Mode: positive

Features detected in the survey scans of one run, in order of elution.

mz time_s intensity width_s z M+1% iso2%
373.087 742 3.7e1 10 - - -
389.104 743 6.3e1 9 - - -
380.314 743 3.9e1 5 - - -
223.062 744 8.0e1 18 - - -
281.045 744 4.7e1 4 - - -
572.425 747 3.9e1 8 - - -
454.362 748 4.6e1 5 - - -
600.448 748 4.1e1 11 - - -
141.960 749 6.5e1 19 - - -
281.047 749 4.1e1 18 - - -
389.107 749 5.2e1 8 - - -
556.426 750 4.3e1 8 - - -
279.156 750 3.6e1 16 - - -
498.385 751 5.5e1 22 - - -
223.987 751 3.5e1 3 - - -
149.953 751 3.8e1 10 - - -
468.372 752 4.7e1 16 - - -
182.968 755 5.1e1 6 - - -
140.994 755 4.0e1 29 - - -
223.064 755 6.6e1 7 - - -
600.456 755 4.3e1 12 - - -
454.360 756 4.7e1 6 - - -
389.104 757 5.3e1 12 - - -
556.422 758 5.0e1 17 - - -
141.959 758 4.5e1 4 - - -
512.402 761 5.1e1 10 - - -
279.152 761 3.6e1 8 - - -
389.100 762 4.8e1 10 - - -
223.063 763 6.6e1 8 - - -
380.325 763 3.4e1 6 - - -
366.317 763 4.3e1 4 - - -
335.273 763 3.9e1 11 - - -
454.366 764 4.6e1 18 - - -
424.344 764 3.6e1 6 - - -
141.959 765 6.0e1 10 - - -
149.025 765 1.3e2 29 - - -
371.097 766 9.4e1 6 - - -
281.050 766 3.7e1 9 - - -
484.374 767 6.4e1 7 - - -
298.080 767 4.6e1 6 - - -
158.002 769 7.3e1 13 - - -
512.397 770 5.5e1 3 - - -
396.334 770 3.9e1 8 - - -
335.275 770 4.2e1 4 - - -
454.360 771 4.5e1 16 - - -
182.961 771 4.0e1 5 - - -
440.344 772 5.6e1 21 - - -
410.340 772 4.7e1 8 - - -
140.995 772 4.8e1 14 - - -
149.954 773 3.6e1 16 - - -
468.373 773 5.1e1 4 - - -
141.957 773 4.7e1 4 - - -
498.381 775 3.5e1 6 - - -
366.322 776 3.5e1 10 - - -
512.398 777 4.6e1 5 - - -
410.341 778 4.8e1 7 - - -
556.416 779 4.1e1 10 - - -
130.011 779 3.9e1 15 - - -
600.436 780 3.5e1 6 - - -
158.963 782 7.6e1 10 - - -
158.002 782 6.5e1 21 - - -
141.959 782 4.5e1 7 - - -
366.316 784 3.7e1 5 - - -
143.961 785 4.9e1 46 - - -
512.399 785 4.3e1 19 - - -
396.329 785 4.1e1 5 - - -
468.373 788 5.4e1 10 1 25 -
410.346 788 4.3e1 5 - - -
498.391 788 3.7e1 15 - - -
468.364 788 4.2e1 6 - - -
102.507 788 3.5e1 55 - - -
396.341 789 3.8e1 5 1 38 -
141.984 789 4.9e1 10 - - -
482.383 790 3.8e1 10 - - -
149.953 790 3.8e1 22 - - -
572.412 792 4.3e1 4 - - -
658.495 793 4.5e1 8 - - -
440.351 793 5.4e1 10 - - -
396.326 793 4.4e1 6 - - -
223.987 795 5.0e1 24 - - -
410.343 795 4.4e1 7 - - -
424.348 795 3.9e1 3 - - -
614.456 795 3.8e1 7 - - -
454.367 797 3.5e1 3 - - -
140.997 798 5.1e1 14 - - -
366.317 798 3.5e1 6 - - -
141.981 798 6.5e1 8 - - -
526.409 799 5.4e1 9 - - -
396.332 801 3.8e1 14 - - -
113.964 802 3.9e1 30 - - -
528.391 803 5.6e1 5 - - -
141.958 803 5.1e1 20 - - -
484.368 805 7.5e1 6 - - -
186.973 806 6.4e1 6 - - -
149.952 807 3.9e1 7 - - -
572.425 807 3.8e1 15 - - -
158.960 807 5.0e1 6 - - -
639.271 807 4.1e1 6 - - -
468.363 807 3.9e1 4 - - -
186.978 809 6.0e1 7 - - -
484.371 809 6.6e1 6 - - -
570.437 809 5.3e1 13 - - -
440.346 810 5.9e1 27 - - -
614.460 810 5.2e1 8 - - -
366.319 810 3.9e1 5 - - -
165.985 811 4.2e1 30 - - -
498.392 811 3.5e1 4 - - -
570.444 811 5.1e1 9 - - -
396.335 811 5.0e1 5 1 41 -
438.380 813 3.9e1 6 - - -
335.273 815 3.5e1 6 - - -
639.255 816 3.9e1 7 - - -
513.426 816 3.6e1 5 - - -
141.986 816 4.0e1 4 - - -
484.378 817 5.5e1 3 - - -
154.969 817 3.9e1 4 - - -
115.965 818 5.0e1 85 - - -
702.508 818 6.5e1 16 - - -
454.364 819 3.8e1 3 - - -
570.447 819 6.6e1 7 - - -
410.346 819 6.0e1 20 1 39 -
438.372 819 5.5e1 7 - - -
468.373 820 4.7e1 12 - - -
335.277 821 3.8e1 14 - - -
639.254 821 4.1e1 2 - - -
436.376 821 3.7e1 3 - - -
380.326 822 3.5e1 9 - - -
512.400 823 3.5e1 4 - - -
158.965 823 5.1e1 5 - - -
572.427 823 4.5e1 4 - - -
186.979 824 6.9e1 8 - - -
408.347 824 4.5e1 8 - - -
424.362 825 6.3e1 5 - - -
468.361 825 4.1e1 4 - - -
482.393 826 5.9e1 15 - - -
528.401 826 5.9e1 13 - - -
396.329 826 4.3e1 17 - - -
791.563 826 3.9e1 11 - - -
482.388 829 5.5e1 7 - - -
556.424 829 5.2e1 15 1 27 -
747.537 829 4.3e1 8 - - -
154.971 829 4.2e1 14 - - -
424.370 830 5.5e1 3 - - -
512.396 830 4.5e1 11 - - -
436.378 830 3.9e1 7 - - -
410.346 830 6.1e1 5 - - -
703.522 830 4.8e1 4 - - -
243.882 830 4.3e1 8 - - -
615.462 830 4.2e1 4 - - -
454.368 831 5.0e1 5 - - -
572.428 832 4.0e1 4 - - -
408.350 832 4.7e1 6 - - -
834.582 833 5.6e1 10 - - -
165.984 833 3.6e1 7 - - -
614.461 833 1.0e2 9 - - -
366.314 833 4.4e1 9 - - -
223.988 834 7.0e1 37 - - -
616.461 834 3.7e1 4 - - -
556.431 835 4.6e1 6 - - -
140.998 836 5.3e1 4 - - -
158.963 836 5.1e1 15 - - -
355.062 836 4.2e1 4 - - -
790.559 837 8.9e1 35 - - -
747.544 837 4.3e1 5 - - -
373.092 837 1.4e2 19 - - -
280.257 837 4.3e1 10 - - -
716.529 837 3.5e1 3 - - -
243.885 838 4.2e1 7 - - -
464.413 838 3.5e1 3 - - -
465.118 838 1.4e2 18 1 34 -
298.077 838 1.2e2 7 - - -
615.471 838 4.6e1 13 - - -
374.100 838 4.1e1 4 - - -
521.024 838 3.4e1 8 - - -
528.404 839 7.0e1 9 - - -
424.365 839 6.4e1 21 - - -
167.056 840 9.1e1 10 - - -
703.514 840 5.6e1 36 - - -
260.022 840 4.5e1 18 2 36 -
517.036 840 3.7e1 3 - - -
746.535 840 1.2e2 41 1 42 -
702.509 840 1.2e2 32 1 50 -
496.155 840 9.7e1 16 - - -
440.347 840 6.9e1 7 - - -
487.097 841 7.7e1 13 1 35 -
452.393 841 7.4e1 14 - - -
141.981 841 6.0e1 4 - - -
436.376 841 4.3e1 3 - - -
394.337 841 3.4e1 16 - - -
149.043 841 1.3e2 16 - - -
281.047 841 1.3e2 9 1 28 -
299.076 841 8.9e1 18 1 23 -
519.036 841 6.6e1 18 - - -
450.395 841 4.5e1 13 - - -
225.062 841 4.5e1 12 - - -
615.476 841 4.4e1 4 - - -
498.390 841 4.1e1 21 - - -
443.320 841 3.6e1 8 - - -
572.435 842 4.7e1 6 - - -
496.398 842 4.2e1 6 - - -
396.332 842 4.7e1 11 - - -
102.128 842 4.2e1 37 - - -
165.988 842 3.5e1 3 - - -
426.403 842 3.4e1 7 - - -
408.353 843 5.6e1 11 - - -
512.394 843 4.2e1 7 - - -
476.413 844 3.7e1 5 - - -
284.909 844 3.8e1 2 - - -
483.387 844 3.6e1 4 - - -
422.360 845 4.3e1 21 - - -
396.327 845 4.0e1 12 - - -
149.952 845 4.0e1 19 - - -
438.378 846 1.0e2 27 - - -
528.398 846 6.5e1 6 - - -
501.070 846 6.4e1 13 1 35 -
464.412 846 4.6e1 7 - - -
672.497 846 3.8e1 8 - - -
466.409 846 6.3e1 5 - - -
450.391 846 4.9e1 5 - - -
556.437 846 4.1e1 2 - - -
662.210 846 3.7e1 5 - - -
480.137 846 3.5e1 4 - - -
431.072 847 5.1e1 4 - - -
454.365 847 5.0e1 7 - - -
335.271 847 4.3e1 22 - - -
584.461 847 4.0e1 4 - - -
659.498 847 6.2e1 25 - - -
243.882 847 4.9e1 11 - - -
462.395 847 3.8e1 8 - - -
487.093 848 6.5e1 6 - - -
834.584 848 4.4e1 5 1 49 -
394.332 848 3.6e1 5 - - -
476.405 848 4.6e1 4 - - -
526.414 849 1.3e2 35 - - -
615.466 849 5.6e1 19 - - -
517.035 849 3.4e1 4 - - -
466.420 849 5.7e1 4 - - -
498.391 849 4.9e1 5 - - -
540.422 849 3.9e1 11 - - -
618.953 849 3.5e1 19 - - -
281.048 850 1.1e2 8 1 31 -
486.098 850 7.4e1 9 - - -
496.420 850 6.7e1 4 - - -
167.055 850 8.3e1 8 - - -
431.080 850 4.1e1 5 - - -
355.063 850 4.0e1 6 - - -
465.391 851 4.9e1 7 - - -
445.316 851 4.2e1 11 - - -
480.141 851 3.8e1 4 - - -
225.059 851 3.7e1 5 - - -
356.381 851 4.7e1 12 - - -
462.388 851 4.4e1 3 - - -
542.417 851 3.6e1 4 - - -
526.420 852 1.3e2 5 - - -
509.394 852 3.6e1 6 - - -
450.399 852 5.6e1 9 - - -
422.358 852 4.3e1 5 - - -
480.431 853 4.2e1 3 - - -
158.969 853 4.2e1 4 - - -
482.394 853 1.1e2 30 - - -
571.449 853 6.6e1 4 - - -
584.446 853 4.7e1 3 - - -
101.070 854 7.7e1 46 - - -
540.426 854 5.8e1 8 - - -
556.427 854 4.5e1 9 - - -
747.550 854 4.2e1 3 - - -
439.380 854 3.7e1 9 - - -
615.478 854 6.0e1 5 - - -
436.382 854 5.1e1 20 - - -
335.269 854 3.7e1 4 - - -
410.347 855 7.5e1 28 - - -
408.354 855 6.7e1 57 - - -
678.225 855 3.7e1 16 - - -
448.375 855 3.5e1 8 - - -
661.206 855 1.0e2 17 - - -
149.025 855 3.6e1 6 - - -
440.345 856 5.7e1 7 - - -
703.522 856 4.6e1 6 - - -
380.323 856 3.7e1 8 - - -
584.458 856 4.4e1 4 - - -
396.322 856 4.2e1 3 - - -
496.400 857 6.7e1 4 - - -
498.387 857 5.2e1 8 - - -
140.995 857 7.3e1 50 - - -
141.983 857 6.8e1 6 - - -
450.396 857 6.5e1 6 - - -
542.421 857 4.6e1 5 - - -
115.965 857 4.6e1 35 - - -
439.390 857 4.5e1 8 - - -
158.965 857 3.9e1 19 - - -
165.986 857 3.6e1 6 - - -
394.342 857 3.5e1 10 - - -
616.459 857 3.5e1 8 - - -
366.317 858 4.4e1 8 - - -
144.982 858 3.5e1 8 - - -
440.413 858 4.8e1 6 - - -
186.979 859 7.4e1 7 - - -
422.359 859 4.8e1 3 - - -
496.410 859 6.2e1 6 - - -
527.420 860 4.6e1 26 - - -
284.910 860 4.2e1 5 - - -
488.413 860 3.5e1 4 - - -
401.274 860 3.5e1 11 - - -
550.500 861 3.6e1 5 - - -
466.418 861 6.8e1 6 - - -
140.998 861 6.7e1 4 - - -
536.494 861 3.6e1 5 - - -
182.962 862 1.1e2 46 - - -
436.385 862 4.3e1 3 - - -
534.485 862 3.9e1 11 - - -
487.354 862 3.7e1 3 - - -
443.328 862 4.4e1 8 - - -
790.564 863 3.9e1 7 - - -
428.412 863 3.6e1 7 - - -
149.953 863 3.5e1 21 - - -
454.363 863 5.6e1 6 - - -
396.331 863 4.5e1 7 - - -
422.365 863 4.3e1 7 - - -
522.479 863 3.9e1 6 - - -
379.294 863 3.6e1 7 - - -
112.515 864 6.1e1 6 - - -
450.399 864 6.0e1 10 - - -
498.390 864 5.4e1 5 - - -
366.311 864 4.7e1 24 - - -
584.460 864 3.8e1 5 - - -
540.433 865 5.3e1 4 - - -
578.534 865 3.9e1 7 - - -
512.399 865 5.8e1 23 - - -
450.390 865 5.4e1 4 - - -
396.328 865 4.6e1 7 - - -
443.322 866 4.5e1 4 - - -
467.426 866 4.7e1 8 - - -
380.324 866 3.4e1 10 - - -
570.441 867 1.1e2 19 - - -
615.462 867 5.0e1 9 - - -
145.954 867 4.3e1 40 - - -
448.381 867 4.1e1 6 - - -
424.364 867 6.9e1 13 - - -
476.413 867 5.3e1 10 - - -
141.982 868 6.5e1 6 - - -
564.527 868 4.8e1 12 - - -
518.451 868 4.1e1 13 - - -
412.376 868 3.5e1 10 - - -
540.419 868 4.7e1 6 - - -
439.387 868 4.3e1 3 - - -
520.467 868 3.8e1 7 - - -
580.541 868 3.6e1 3 - - -
366.308 869 5.4e1 9 - - -
436.379 869 4.4e1 6 - - -
536.505 869 4.3e1 4 - - -
422.360 869 4.2e1 6 - - -
576.525 869 3.9e1 9 - - -
658.487 869 8.5e1 25 - - -
421.343 869 4.2e1 31 - - -
445.310 869 3.8e1 4 - - -
592.548 869 3.8e1 4 - - -
716.526 869 3.5e1 7 1 43 -
410.345 870 8.0e1 8 - - -
182.963 870 1.1e2 10 - - -
479.426 870 4.3e1 9 - - -
672.501 870 3.6e1 4 - - -
528.408 871 9.0e1 7 - - -
158.963 871 3.5e1 7 - - -
438.384 871 1.1e2 7 - - -
284.905 871 5.4e1 7 - - -
452.398 872 1.2e2 26 - - -
423.335 872 4.2e1 6 - - -
474.396 872 3.9e1 6 - - -
702.517 872 6.6e1 8 1 49 -
512.403 872 6.1e1 13 - - -
443.324 872 4.4e1 13 - - -
110.018 872 4.0e1 36 - - -
504.437 873 6.0e1 14 - - -
542.426 873 5.4e1 10 - - -
436.379 873 4.4e1 8 - - -
440.415 873 6.1e1 7 - - -
396.331 873 5.5e1 12 - - -
142.991 873 3.7e1 21 - - -
574.501 873 3.6e1 4 - - -
401.272 873 3.6e1 7 - - -
488.402 874 4.6e1 14 - - -
335.269 874 4.6e1 8 - - -
529.412 874 4.1e1 4 - - -
486.394 874 3.9e1 5 - - -
494.460 874 6.8e1 5 - - -
548.500 874 5.5e1 8 - - -
534.480 874 5.4e1 4 - - -
481.443 874 4.8e1 11 - - -
536.494 874 4.7e1 11 - - -
516.432 874 3.9e1 6 - - -
716.515 874 3.5e1 7 - - -
182.961 875 1.0e2 19 - - -
538.519 875 5.8e1 10 - - -
467.420 875 5.4e1 7 - - -
518.457 875 5.0e1 4 - - -
615.462 875 3.8e1 7 - - -
474.389 875 3.5e1 4 - - -
141.984 875 7.5e1 21 - - -
115.966 875 4.2e1 6 - - -
456.438 875 3.8e1 11 - - -
